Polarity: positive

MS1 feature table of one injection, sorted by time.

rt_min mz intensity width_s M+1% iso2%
5.16 110.016 1.4e1 5 - -
5.17 803.237 2.0e1 5 - -
5.17 171.996 1.1e1 5 - -
5.18 154.991 1.8e1 7 - -
5.18 102.091 1.2e1 6 - -
5.18 451.153 6.1e0 3 - -
5.18 208.946 6.1e0 7 - -
5.19 145.930 1.1e1 7 - -
5.20 158.007 3.0e1 3 - -
5.20 112.954 1.1e1 3 - -
5.21 112.960 1.1e1 6 - -
5.23 130.965 5.3e1 6 - -
5.23 114.970 1.5e1 4 - -
5.24 169.979 1.2e1 5 - -
5.25 105.034 2.1e1 3 - -
5.25 100.505 1.2e1 7 - -
5.26 186.956 3.8e1 18 - -
5.26 263.969 2.9e1 5 - -
5.26 110.018 1.8e1 4 - -
5.26 115.970 1.5e1 6 - -
5.26 123.042 1.4e1 3 - -
5.27 130.006 1.9e1 4 - -
5.27 892.173 1.3e1 3 - -
5.28 891.143 2.5e1 5 - -
5.28 550.236 9.5e0 5 - -
5.29 829.175 3.8e1 4 - -
5.29 875.157 1.0e1 6 - -
5.30 633.070 2.6e1 4 - -
5.31 330.073 1.9e1 4 - -
5.31 541.108 1.2e1 4 - -
5.32 117.935 1.1e1 3 - -
5.32 452.012 5.1e0 4 - -
5.33 112.955 1.0e1 9 - -
5.34 114.974 1.1e1 6 - -
5.34 845.204 4.3e1 3 - -
5.35 102.014 1.6e1 11 - -
5.40 130.010 1.8e1 12 - -
5.40 159.961 1.4e1 4 - -
5.41 141.959 4.8e1 49 - -
5.41 145.935 1.5e1 4 - -
5.42 241.883 7.7e0 5 - -
5.42 100.012 6.1e0 4 - -
5.43 112.014 2.5e1 5 - -
5.44 115.963 1.9e1 10 - -
5.44 143.040 7.1e0 6 - -
5.46 102.092 1.3e1 17 - -
5.47 111.981 1.5e1 3 - -
5.48 158.004 2.6e1 4 - -
5.49 128.953 5.7e1 13 - -
5.50 139.024 7.1e0 7 - -
5.51 102.007 7.8e0 5 - -
5.52 771.210 3.6e1 3 - -
5.52 772.199 1.8e1 3 - -
5.53 157.999 3.6e1 5 - -
5.53 154.996 1.7e1 5 - -
5.53 176.970 6.1e0 8 - -
5.54 754.242 4.1e1 3 - -
5.55 711.189 9.1e0 2 - -
5.56 715.173 2.1e1 5 - -
5.56 117.931 7.1e0 6 - -
5.57 801.218 5.8e1 3 - -
5.57 111.988 1.8e1 4 - -
5.60 154.998 1.2e1 5 - -
5.61 110.019 1.6e1 4 - -
5.61 159.970 1.3e1 4 - -
5.61 116.976 6.1e0 5 - -
5.62 186.955 3.5e1 11 - -
5.62 241.884 7.1e0 4 - -
5.62 159.962 1.2e1 6 - -
5.63 156.966 1.7e1 4 - -
5.63 100.509 1.6e1 8 - -
5.63 102.012 1.3e1 8 - -
5.65 660.191 3.8e1 4 - -
5.65 719.217 3.8e1 4 - -
5.65 110.017 2.2e1 14 - -
5.65 171.995 1.4e1 9 - -
5.65 143.957 1.2e1 5 - -
5.66 493.123 1.7e1 4 - -
5.67 112.954 1.4e1 5 - -
5.67 114.968 1.1e1 3 - -
5.69 149.954 8.1e0 6 - -
5.70 102.095 1.4e1 6 - -
5.70 130.005 1.4e1 10 - -
5.70 143.961 8.1e0 3 - -
5.70 111.520 7.1e0 7 - -
5.71 112.515 7.0e0 6 - -
5.72 112.961 9.1e0 4 - -
5.73 145.930 1.0e1 4 - -
5.74 186.955 3.7e1 4 - -
5.76 112.016 2.8e1 15 - -
5.77 100.506 1.1e1 7 - -
5.78 213.145 1.3e1 3 - -
5.78 114.972 1.1e1 2 - -
5.79 186.960 3.6e1 4 - -
5.79 154.993 1.6e1 13 - -
5.80 143.045 7.1e0 5 - -
5.82 579.116 1.6e1 4 - -
5.82 185.978 5.1e0 4 - -
5.83 130.969 5.7e1 5 - -
5.83 112.970 5.6e0 4 - -
5.84 144.981 6.1e0 5 - -
5.85 112.955 1.1e1 5 - -
5.85 219.107 9.8e0 4 - -
5.87 117.929 6.3e0 5 - -
5.89 158.002 3.0e1 23 - -
5.90 171.992 1.3e1 3 - -
5.92 139.035 3.0e1 3 - -
5.93 237.955 3.6e1 2 - -
5.93 114.973 1.2e1 9 - -
5.94 169.979 1.2e1 4 - -
5.95 1466.804 7.4e0 4 - -
5.97 102.090 9.1e0 4 - -
5.97 116.977 6.7e0 6 - -
5.98 741.186 1.9e1 5 - -
6.00 154.995 2.1e1 4 - -
6.00 112.014 2.2e1 8 - -
6.01 141.960 5.4e1 37 - -
6.01 1464.615 1.1e1 3 - -
6.01 258.886 8.5e0 3 - -
6.02 186.956 4.5e1 6 - -
6.02 102.010 1.3e1 9 - -
6.02 1491.167 7.1e0 4 - -
6.03 112.017 2.6e1 5 - -
6.05 100.507 1.1e1 13 - -
6.07 186.959 4.1e1 2 - -
6.08 114.965 5.3e0 5 - -
6.09 111.982 2.1e1 6 - -
6.09 112.958 1.4e1 14 - -
6.10 660.200 1.3e1 3 - -
6.10 241.875 1.0e1 5 - -
6.11 186.956 4.2e1 6 - -
6.11 157.999 2.4e1 5 - -
6.14 689.195 3.9e1 4 - -
6.14 629.120 2.3e1 4 - -
6.15 111.979 1.4e1 4 - -
6.15 111.520 1.3e1 4 - -
6.16 1702.512 6.0e0 5 - -
6.16 115.964 2.0e1 13 - -
6.19 236.945 1.6e1 4 - -
6.19 130.008 1.6e1 10 - -
6.19 102.013 1.4e1 8 - -
6.21 143.960 1.0e1 7 - -
6.21 117.958 6.1e0 4 - -
6.22 102.091 1.6e1 6 - -
6.22 171.996 1.5e1 8 - -
6.22 342.308 3.2e1 3 - -
6.23 1461.496 1.6e1 5 - -
6.24 159.961 1.5e1 6 - -
6.25 141.961 4.9e1 14 - -
6.26 114.972 1.1e1 9 - -
6.26 126.957 7.1e0 5 - -
6.29 241.884 1.7e1 2 - -
6.29 143.037 1.0e1 6 - -
6.30 689.208 2.9e1 4 - -
6.31 171.991 1.7e1 5 - -
6.32 481.316 3.2e1 4 - -
6.33 139.018 6.1e0 4 - -
6.33 102.093 1.4e1 3 - -
6.35 154.997 1.4e1 4 - -
6.36 111.518 9.1e0 11 - -
6.36 127.968 5.5e0 5 - -
6.36 171.151 5.4e0 3 - -
6.37 476.123 6.0e0 2 - -
6.38 145.926 1.1e1 5 - -
6.38 137.980 5.6e0 6 - -
6.39 114.979 6.1e0 5 - -
6.40 159.962 1.4e1 6 - -
6.40 156.967 1.2e1 4 - -
6.40 114.970 1.2e1 5 - -
6.40 147.968 6.1e0 5 - -
6.41 145.931 1.4e1 8 - -
6.42 154.988 1.9e1 7 - -
6.44 115.966 1.8e1 9 - -
6.44 114.966 1.2e1 5 - -
6.44 137.986 6.1e0 4 - -
6.45 171.992 1.4e1 3 - -
6.45 241.884 1.0e1 5 - -
6.45 111.521 9.1e0 7 - -
6.45 955.255 5.1e0 2 - -
6.49 111.984 2.4e1 6 - -
6.49 186.957 4.6e1 8 - -
6.49 130.007 2.0e1 11 - -
6.49 201.003 8.1e0 3 - -
6.50 102.090 1.2e1 7 - -
6.51 112.955 1.3e1 10 - -
6.51 114.981 1.2e1 4 - -
6.52 102.015 1.6e1 10 - -
6.52 143.959 1.3e1 9 - -
6.55 699.185 1.6e1 3 - -
6.56 115.963 1.6e1 10 - -
6.58 139.985 1.2e1 5 - -
6.59 303.880 7.1e0 2 - -
6.60 111.986 2.2e1 3 - -
6.60 158.002 3.7e1 40 - -
6.60 112.957 1.4e1 4 - -
6.61 143.039 9.1e0 5 - -
6.62 111.515 7.1e0 4 - -
6.63 549.301 2.7e1 4 - -
6.63 315.230 1.6e1 2 - -
6.63 800.295 1.5e1 5 - -
